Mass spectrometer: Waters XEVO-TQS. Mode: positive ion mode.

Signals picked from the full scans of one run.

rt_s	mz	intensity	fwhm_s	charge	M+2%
275	612.313	3.6e7	140	-	-
277	757.355	3.3e7	14	-	-
277	459.775	3.0e7	16	-	-
279	733.352	7.7e7	194	-	-
279	733.608	4.7e7	159	-	-
279	733.736	4.4e7	156	-	-
279	686.563	2.9e7	7	-	-
283	734.120	3.0e7	11	-	-
288	103.708	1.0e8	14	-	-
289	104.156	1.3e8	16	-	-
289	104.092	1.3e8	15	-	-
289	103.964	1.3e8	14	-	-
289	104.028	1.3e8	15	-	-
289	104.220	1.3e8	14	-	-
289	103.900	1.3e8	15	-	-
289	103.836	1.3e8	15	-	-
289	103.772	1.2e8	14	-	-
289	103.644	9.0e7	14	-	-
289	103.580	5.4e7	10	-	-
289	104.476	4.2e7	8	-	-
289	240.074	3.1e7	7	-	-
290	104.284	1.3e8	14	-	-
290	104.348	1.2e8	14	-	-
290	104.412	8.1e7	14	-	-
295	733.480	5.3e7	191	-	-
297	686.563	3.2e7	21	-	-
297	535.949	3.0e7	14	-	-
298	612.377	3.2e7	24	-	-
304	692.259	2.6e7	10	-	-
305	240.074	3.2e7	17	-	-
306	757.355	3.3e7	25	-	-
306	326.433	3.0e7	7	-	-
306	240.458	2.9e7	9	-	-
306	714.918	2.8e7	10	-	-
307	714.982	2.8e7	6	-	-
308	715.046	2.8e7	9	-	-
308	239.946	2.8e7	11	-	-
309	240.138	3.2e7	32	-	-
309	834.290	3.2e7	8	-	-
309	714.854	3.0e7	11	-	-
314	515.850	3.1e7	16	-	-
315	536.013	2.9e7	8	-	-
317	162.225	7.5e7	11	-	-
317	162.161	7.4e7	11	-	-
317	162.097	7.2e7	11	-	-
317	162.033	7.1e7	11	-	-
317	161.969	7.0e7	13	-	-
317	161.841	7.0e7	11	-	-
317	162.289	6.8e7	10	-	-
317	161.905	6.8e7	11	-	-
317	161.777	6.7e7	9	-	-
317	161.713	6.3e7	9	-	-
317	162.353	5.7e7	9	-	-
317	161.649	5.5e7	9	-	-
317	162.417	3.8e7	7	-	-
319	161.584	4.8e7	7	-	-
320	686.563	3.0e7	25	-	-
321	714.854	3.0e7	6	-	-
321	536.077	2.9e7	11	-	-
323	609.369	3.6e7	137	-	-
325	535.885	2.9e7	19	-	-
325	760.555	2.8e7	6	-	-
327	733.864	4.3e7	156	-	-
327	734.056	3.9e7	142	-	-
327	734.120	3.9e7	69	-	-
327	459.775	3.0e7	25	-	-
330	359.594	6.3e7	96	-	-
331	709.221	3.5e7	64	-	-
331	535.821	2.7e7	13	-	-
333	692.259	2.8e7	8	-	-
333	535.949	2.8e7	16	-	-
335	686.819	2.8e7	13	-	-
337	733.672	5.0e7	158	-	-
337	733.928	4.0e7	153	-	-
337	834.290	3.0e7	33	-	-
338	733.416	6.4e7	194	-	-
338	515.850	3.0e7	32	-	-
339	757.355	3.3e7	63	-	-
340	694.500	2.9e7	18	-	-
341	834.226	3.2e7	109	-	-
341	686.691	3.2e7	37	-	-
343	714.854	3.2e7	16	-	-
343	714.662	2.7e7	9	-	-
346	536.013	3.1e7	17	-	-
346	536.077	2.8e7	10	-	-
347	686.627	3.0e7	30	-	-
348	239.946	2.8e7	9	-	-
349	733.992	3.7e7	145	-	-
356	760.491	3.3e7	29	-	-
356	714.790	3.0e7	30	-	-
361	612.377	3.1e7	65	-	-
362	535.885	3.0e7	15	-	-
367	694.500	2.8e7	8	-	-
368	686.755	3.0e7	15	-	-
371	714.982	3.0e7	14	-	-
376	686.691	2.7e7	14	-	-
378	239.946	3.1e7	26	-	-
379	734.120	3.5e7	22	-	-
379	535.949	3.0e7	38	-	-
380	686.755	2.6e7	8	-	-
